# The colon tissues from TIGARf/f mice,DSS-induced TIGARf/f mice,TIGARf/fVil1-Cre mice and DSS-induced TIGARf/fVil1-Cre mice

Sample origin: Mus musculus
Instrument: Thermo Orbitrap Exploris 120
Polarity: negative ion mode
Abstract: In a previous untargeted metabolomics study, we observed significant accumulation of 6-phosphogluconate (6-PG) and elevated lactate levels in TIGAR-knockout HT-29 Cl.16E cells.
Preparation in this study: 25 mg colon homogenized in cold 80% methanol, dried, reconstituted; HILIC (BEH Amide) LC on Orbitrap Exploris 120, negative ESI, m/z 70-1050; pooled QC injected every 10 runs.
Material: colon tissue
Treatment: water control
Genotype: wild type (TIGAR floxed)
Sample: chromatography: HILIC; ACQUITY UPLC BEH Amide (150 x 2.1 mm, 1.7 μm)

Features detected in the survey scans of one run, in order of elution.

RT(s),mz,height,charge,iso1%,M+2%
186,739.5129,3.8e5,-,-,-
186,194.8777,2.9e5,-,-,-
186,790.5151,1.8e5,-,-,-
186,770.5673,1.7e5,-,-,-
186,903.5666,1.3e5,-,-,-
186,832.6057,1.2e5,-,-,-
187,819.5492,9.6e5,1,53,-
187,799.5612,5.2e5,1,58,-
187,715.5124,2.8e5,-,-,-
187,901.5514,1.4e5,1,72,-
187,898.5800,6.0e5,1,50,-
187,129.0557,5.7e5,-,-,-
187,801.5765,5.0e5,-,-,-
187,900.5938,4.2e5,1,45,-
187,90.7314,1.9e5,-,-,-
187,796.5484,1.6e5,-,-,-
187,874.5317,1.2e5,-,-,-
187,821.5644,7.6e5,1,51,-
187,792.5292,5.2e5,-,-,-
187,712.4927,1.8e5,-,-,-
187,833.5078,1.6e5,-,-,-
187,90.9554,1.3e5,-,-,-
187,180.0163,1.3e5,-,-,-
187,794.5391,5.4e5,-,-,-
187,830.5317,2.6e5,1,55,-
187,778.5742,2.4e5,1,49,-
187,791.5193,2.0e5,-,-,-
188,714.5079,5.9e5,-,-,-
188,876.5451,1.4e5,1,48,-
188,802.5622,3.5e5,1,53,-
188,804.5738,3.5e5,1,40,-
188,672.4975,3.0e5,-,-,-
188,196.8754,1.6e5,-,-,-
188,831.4924,1.3e5,-,-,-
188,743.5446,5.6e5,-,-,-
188,828.5165,2.1e5,-,-,-
188,832.5476,1.4e5,-,-,-
189,793.5346,6.9e5,-,-,-
189,773.5392,3.8e5,-,-,-
189,875.5363,1.2e5,-,-,-
189,143.0714,1.2e5,-,-,-
189,716.5234,6.8e5,-,-,-
189,870.5488,1.3e5,-,-,-
189,788.5453,7.8e5,1,45,-
189,220.9959,4.1e5,-,-,-
189,872.5638,3.3e5,1,42,-
189,766.5102,2.1e5,1,64,57
189,736.5282,1.2e5,-,-,-
189,804.5167,3.8e5,1,47,-
189,179.8601,1.7e5,-,-,-
190,175.8654,2.4e5,-,-,-
190,807.4888,1.9e5,1,67,-
190,80.2798,1.7e5,-,-,-
190,785.5048,1.5e5,-,-,-
190,167.8368,1.2e5,-,-,-
190,776.5472,3.2e5,1,38,-
190,795.5468,2.8e5,-,-,-
190,212.9274,2.1e5,-,-,-
190,688.4919,1.6e5,1,46,-
190,874.5772,1.3e5,-,-,-
190,720.4974,3.5e5,1,41,-
191,192.8807,2.5e5,-,-,-
191,763.5345,2.2e5,-,-,-
191,778.5592,2.1e5,1,45,-
191,211.9292,4.7e5,-,-,-
191,392.9639,1.8e5,-,-,-
191,213.9263,1.8e5,-,-,-
191,203.0328,1.5e5,-,-,-
191,708.4971,1.2e5,-,-,-
191,119.9470,5.7e5,-,-,-
191,746.5600,1.4e5,-,-,-
191,174.9925,5.2e5,-,-,-
191,245.9031,3.2e5,-,-,-
191,156.9909,1.9e5,-,-,-
192,790.5391,5.7e5,1,52,-
192,762.5317,4.3e5,-,-,-
192,788.5215,4.1e5,1,52,-
192,249.8918,2.4e5,-,-,-
192,149.0244,2.1e5,-,-,-
192,159.1026,1.1e5,-,-,-
192,197.9064,3.1e5,-,-,-
192,717.5270,3.0e5,1,29,-
192,726.5441,9.5e5,1,44,-
192,724.5263,8.4e5,1,45,-
192,247.8922,8.1e5,-,-,-
193,143.9915,9.9e5,-,-,-
193,116.9725,4.2e5,-,-,-
193,275.0086,3.1e5,-,-,-
193,232.9601,1.2e5,-,-,-
193,71.0139,2.9e5,-,-,-
193,848.5413,1.9e5,1,45,-
193,218.8765,8.2e5,-,-,-
193,117.0193,4.7e5,-,-,-
193,794.5740,2.4e5,1,44,-
193,189.0040,2.2e5,-,-,-
193,851.5161,1.4e5,1,59,-
193,368.9750,1.2e5,-,-,-
193,286.9726,1.2e5,-,-,-
193,206.0129,1.2e5,-,-,-
193,89.0244,6.9e5,-,-,-
193,199.0223,2.7e5,-,-,-
193,220.8732,2.5e5,-,-,-
193,201.9970,2.5e5,-,-,-
193,281.0255,1.4e5,-,-,-
193,118.9696,1.3e5,-,-,-
194,246.8951,2.5e5,-,-,-
194,762.5059,8.3e5,1,55,-
194,698.5129,3.4e5,1,44,-
194,213.9058,1.6e5,-,-,-
194,760.4908,1.3e5,1,40,-
194,122.9758,6.4e5,-,-,-
194,199.9018,1.3e5,-,-,-
195,782.5320,1.4e5,1,46,-
195,738.5079,1.0e6,1,42,-
195,736.4898,4.3e5,1,46,-
195,359.0142,1.7e5,-,-,-
195,214.9037,1.5e5,-,-,-
195,377.9664,1.4e5,-,-,-
196,768.5539,6.5e5,1,46,29
196,194.9557,3.3e5,-,-,-
196,381.0087,3.2e5,-,-,-
196,383.9832,1.3e5,-,-,-
196,299.0062,9.8e5,-,-,-
196,374.9917,4.6e5,-,-,-
196,237.9503,3.3e5,-,-,-
196,210.9310,2.7e5,-,-,-
196,456.9950,1.5e5,-,-,-
196,168.9143,1.2e5,-,-,-
196,672.4976,2.7e5,1,42,-
197,122.9758,8.9e5,-,-,-
197,244.8970,7.6e5,-,-,-
197,740.5235,7.3e5,1,48,-
197,119.9470,7.0e5,-,-,-
197,301.9807,2.9e5,-,-,-
197,204.0000,2.4e5,-,-,-
197,202.0263,3.5e5,-,-,-
197,80.9652,2.8e5,-,-,-
197,283.0286,2.0e5,-,-,-
197,173.8820,1.9e5,-,-,-
197,403.0106,1.6e5,-,-,-
198,190.8593,6.1e5,-,-,-
198,245.0213,5.0e5,-,-,-
198,198.9037,4.2e5,-,-,-
198,349.0252,4.0e5,-,-,-
198,220.9764,3.5e5,-,-,-
198,278.9592,1.9e5,-,-,-
198,323.9823,1.6e5,-,-,-
198,326.9567,1.5e5,-,-,-
198,79.9573,1.3e5,-,-,-
198,744.5547,9.8e5,1,43,-
198,211.9467,5.2e5,-,-,-
198,321.0075,4.9e5,1,11,-
198,192.8563,4.2e5,-,-,-
198,222.9739,1.3e5,-,-,-
198,187.8848,1.2e5,-,-,-
198,263.9699,1.1e5,-,-,-
198,171.8852,5.6e5,-,-,-
198,222.8743,1.8e5,-,-,-
198,201.8478,6.5e5,-,-,-
198,217.8782,4.9e5,-,-,-
198,210.9500,3.9e5,-,-,-
198,125.8925,1.4e5,-,-,-
199,714.5080,4.9e5,1,47,-
199,176.9811,1.7e5,-,-,-
199,757.5501,1.4e5,-,-,-
199,716.5234,6.1e5,1,43,10
200,119.9470,8.0e5,-,-,-
200,121.9441,2.8e5,-,-,-
200,476.2781,2.1e5,-,-,-
200,153.9816,1.5e5,-,-,-
200,197.9302,1.8e5,-,-,-
200,274.9617,1.5e5,-,-,-
200,164.8395,1.3e5,-,-,-
200,222.9521,7.1e5,-,-,-
200,266.9154,4.4e5,-,-,-
200,268.9108,1.8e5,-,-,-
200,162.8425,1.3e5,-,-,-
200,184.9274,1.2e5,-,-,-
200,192.9588,9.2e5,-,-,-
200,231.9436,2.2e5,-,-,-
200,167.8368,1.7e5,-,-,-
201,688.4924,1.3e5,1,43,-
201,249.0881,1.3e5,-,-,-
201,94.9251,1.5e5,-,-,-
201,200.9047,1.3e5,-,-,-
201,132.8679,3.2e5,-,-,-
201,191.8581,2.6e5,-,-,-
201,202.0725,1.2e5,-,-,-
202,195.9333,4.3e5,-,-,-
202,170.9969,1.4e5,-,-,-
203,92.9280,2.2e5,-,-,-
203,206.9746,2.0e5,-,-,-
203,170.8874,1.9e5,-,-,-
203,127.9990,1.5e5,-,-,-
203,465.9865,1.2e5,-,-,-
203,182.9301,1.4e5,-,-,-
203,193.8542,1.1e5,-,-,-
204,189.8615,3.4e5,-,-,-
204,198.9081,2.3e5,-,-,-
205,127.9989,1.7e5,-,-,-
